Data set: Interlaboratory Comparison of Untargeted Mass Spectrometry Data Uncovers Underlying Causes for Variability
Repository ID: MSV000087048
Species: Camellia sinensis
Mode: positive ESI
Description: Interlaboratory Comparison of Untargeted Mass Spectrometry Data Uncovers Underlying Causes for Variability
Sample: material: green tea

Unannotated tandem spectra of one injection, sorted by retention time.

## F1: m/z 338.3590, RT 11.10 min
321.316 100
303.304 80
256.263 57
97.102 41
83.085 40
111.118 31
95.086 30
135.117 26
149.133 25
322.319 24
109.102 21
304.308 21
114.092 20
128.108 20

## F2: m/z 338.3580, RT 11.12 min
321.316 100
303.305 81
97.102 47
83.086 40
111.118 36
135.118 33
149.133 28
95.086 28
322.319 27
109.102 26
114.092 25
256.264 24
121.102 22
81.071 21

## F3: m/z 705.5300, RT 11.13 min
579.358 100
580.362 34
663.454 33
607.388 24
664.457 17
453.216 17
551.325 16
608.397 15
552.333 12
690.711 12
581.371 11

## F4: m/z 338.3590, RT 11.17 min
321.316 100
303.305 78
97.102 49
83.086 39
111.118 36
135.117 32
95.086 29
149.133 28
114.092 27
109.102 26
322.319 24
121.102 21
304.308 20
128.108 20

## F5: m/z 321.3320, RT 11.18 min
281.051 100
284.294 26
282.052 25
283.049 19
303.305 9
265.019 8
97.102 7
95.085 6
109.102 5
123.117 4
83.087 4
266.021 4

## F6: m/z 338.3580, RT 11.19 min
321.315 100
303.304 82
97.102 52
83.086 44
135.117 36
256.264 30
111.118 29
149.133 28
95.086 28
322.318 25
128.107 24
109.102 23
114.092 23
121.102 22

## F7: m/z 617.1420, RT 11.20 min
577.524 100

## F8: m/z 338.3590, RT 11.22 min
321.315 100
303.305 74
256.264 52
97.102 44
83.086 40
135.118 33
111.118 28
149.134 26
95.086 25
322.319 25
109.102 24
128.108 22
114.091 21
81.070 21

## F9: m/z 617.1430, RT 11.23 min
615.562 100
577.523 78

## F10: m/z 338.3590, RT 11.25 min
321.315 100
303.304 88
256.263 63
97.102 49
83.086 42
111.117 37
135.117 36
322.318 30
109.102 29
149.134 29
81.071 27
95.086 27
121.102 25
128.109 24

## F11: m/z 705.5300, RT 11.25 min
579.358 100
580.361 34
663.451 21
607.389 19
453.218 14
551.327 14
690.707 13
664.448 11
552.340 10
581.365 9
311.293 9
608.388 8
279.231 8

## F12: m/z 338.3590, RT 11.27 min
321.316 100
303.305 83
256.264 49
97.101 47
83.086 37
135.118 35
111.117 33
95.086 31
149.132 30
322.317 23
109.102 22
81.070 21
114.092 20
304.307 20

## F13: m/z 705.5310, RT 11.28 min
579.358 100
580.359 48
607.393 19
663.453 16
453.219 15
551.333 14
690.708 12
552.329 12
608.388 9

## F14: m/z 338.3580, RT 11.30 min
321.315 100
256.265 81
303.305 78
97.102 59
135.118 41
322.317 38
83.086 38
111.117 37
114.092 32
109.102 32
95.087 31
149.133 28
128.108 25
121.103 22

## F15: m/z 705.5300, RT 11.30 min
579.361 100
580.364 28
664.447 19
607.395 14
551.333 14
453.219 14
608.389 12
663.460 11
665.445 10

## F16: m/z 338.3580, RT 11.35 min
256.263 100
321.316 98
303.305 77
97.101 50
83.086 44
111.119 35
95.086 32
149.132 27
135.116 27
114.092 25
109.102 25
121.101 22
304.307 22
257.265 21

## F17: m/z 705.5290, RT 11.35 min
579.359 100
580.362 36
551.327 17
663.447 15
453.222 13
690.711 13
607.383 13
664.460 11
647.422 10
599.418 10
552.330 9
581.361 8
311.295 8

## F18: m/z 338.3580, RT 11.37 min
256.264 100
321.314 68
303.305 62
97.102 43
111.117 34
83.087 30
135.117 27
95.086 26
149.133 24
128.108 21
139.114 20
69.071 19
257.267 19
163.148 19

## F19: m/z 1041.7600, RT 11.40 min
1041.726 100
1041.824 2
1040.721 1

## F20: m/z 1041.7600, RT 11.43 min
1041.726 100
1041.823 3
1041.630 1

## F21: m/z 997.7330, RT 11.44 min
371.102 100

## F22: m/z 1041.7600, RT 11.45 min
955.674 100

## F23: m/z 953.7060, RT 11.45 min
953.674 100
953.769 3
953.579 1
953.498 1

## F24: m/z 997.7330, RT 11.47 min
997.699 100
997.799 2
997.594 1

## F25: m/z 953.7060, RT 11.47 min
953.673 100
953.771 2
953.576 1
953.499 1

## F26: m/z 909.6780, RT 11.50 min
909.648 100
909.741 2
909.545 1

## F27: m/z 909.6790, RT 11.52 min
909.647 100
909.743 2
909.542 1

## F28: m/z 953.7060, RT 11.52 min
953.673 100
953.767 3
953.500 1

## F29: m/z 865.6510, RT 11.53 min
865.621 100
865.713 2
865.526 1

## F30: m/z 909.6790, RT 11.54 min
909.647 100
909.741 2
909.546 1

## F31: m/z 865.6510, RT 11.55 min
865.621 100
865.716 2
865.520 1

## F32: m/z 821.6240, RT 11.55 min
821.595 100
821.684 2
821.502 1

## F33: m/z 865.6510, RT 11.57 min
865.621 100
865.713 2
865.526 1

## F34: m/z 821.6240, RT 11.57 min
821.595 100
821.678 2
821.513 1
821.415 1

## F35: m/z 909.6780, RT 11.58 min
871.453 100
853.441 62
872.450 42
869.431 19
870.432 12
854.454 12
780.621 11
781.608 11
869.392 9
892.713 7
597.199 6
821.631 6
597.219 6
893.447 6

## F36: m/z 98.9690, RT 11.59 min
88.005 100
80.973 98
79.018 85
85.920 44
70.015 43

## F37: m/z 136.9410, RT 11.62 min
98.985 100
98.962 88
80.973 22
116.973 3

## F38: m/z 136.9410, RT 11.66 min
98.984 100
80.974 20
98.962 19

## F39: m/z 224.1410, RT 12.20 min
165.055 100
121.065 31
93.071 29
166.059 12
167.913 10
97.969 8
149.902 6
101.948 5
165.913 5
79.055 5
141.960 4
91.055 4
153.911 4
119.051 3

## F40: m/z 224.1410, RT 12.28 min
165.056 100
93.071 32
121.065 29
167.913 10
166.059 10
97.969 7
101.951 6
79.055 5
119.049 5
190.934 5
185.904 4
165.913 4
94.074 3
169.908 3

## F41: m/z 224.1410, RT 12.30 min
165.055 100
121.065 35
93.071 34
166.060 12
97.969 12
167.913 9
79.054 7
153.912 6
165.910 5
94.075 4
119.049 4
141.959 4
136.931 3

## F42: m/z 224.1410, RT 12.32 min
165.056 100
93.070 33
121.066 25
166.060 12
97.969 10
167.913 9
79.055 7
101.949 6
141.961 4
165.913 3
58.065 3

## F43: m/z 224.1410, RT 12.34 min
165.055 100
93.070 31
121.065 28
167.913 9
166.060 7
141.961 6
97.968 6
79.055 6
119.051 5
122.069 4
153.912 3
101.950 3
91.054 3
60.080 3

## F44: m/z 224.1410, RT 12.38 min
165.055 100
93.070 34
121.065 27
167.912 10
97.969 9
166.060 7
79.054 7
141.960 5
190.932 5
119.049 4
185.900 4
165.909 4

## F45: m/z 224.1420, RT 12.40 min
165.055 100
93.070 31
121.066 24
167.912 13
97.970 9
166.060 8
79.054 6
119.049 5
58.066 4
165.913 4
122.068 4
101.950 4

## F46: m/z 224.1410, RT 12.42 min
165.056 100
93.071 29
121.066 26
97.969 11
79.054 9
166.058 6
141.961 6
122.069 4
58.065 4
165.912 4
168.948 4
113.961 4

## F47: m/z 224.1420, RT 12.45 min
165.056 100
93.070 31
121.065 24
166.060 10
79.055 9
97.970 9
167.911 6
119.049 4
141.960 4
58.064 4
165.916 3
101.952 3
182.962 3

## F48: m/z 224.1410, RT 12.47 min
165.056 100
93.070 32
121.066 28
166.059 11
167.914 10
79.054 8
97.969 8
141.961 7
101.951 6
165.914 6
94.075 6
113.965 4
119.054 4

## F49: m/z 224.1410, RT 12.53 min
165.056 100
121.066 34
93.070 32
97.969 13
166.060 12
167.915 9
79.055 9
141.959 8
101.951 7
119.050 7
60.081 6
165.912 5
153.913 4
136.933 3

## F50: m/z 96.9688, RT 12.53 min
80.975 100
74.098 20

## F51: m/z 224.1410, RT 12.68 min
165.055 100
93.070 29
121.066 24
97.970 12
166.058 10
79.055 9
141.959 9
101.952 7
167.913 7
137.964 5
119.048 4
91.056 3
58.065 3

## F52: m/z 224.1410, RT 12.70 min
165.055 100
93.071 34
121.066 32
97.969 15
166.058 7
79.054 7
141.961 7
101.950 5
167.919 5
167.908 4
168.950 4
141.935 4
91.055 4
119.049 3

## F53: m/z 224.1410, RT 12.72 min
165.055 100
93.070 32
121.065 21
97.969 13
166.059 11
101.951 8
79.054 6
58.064 6
167.910 6
141.960 6
119.050 5
91.056 5
167.919 4
149.908 3

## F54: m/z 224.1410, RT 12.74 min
165.056 100
93.071 28
121.065 26
166.056 13
101.949 8
97.969 8
167.912 7
141.961 6
58.065 5
165.914 4
79.053 4
119.049 3
153.913 3
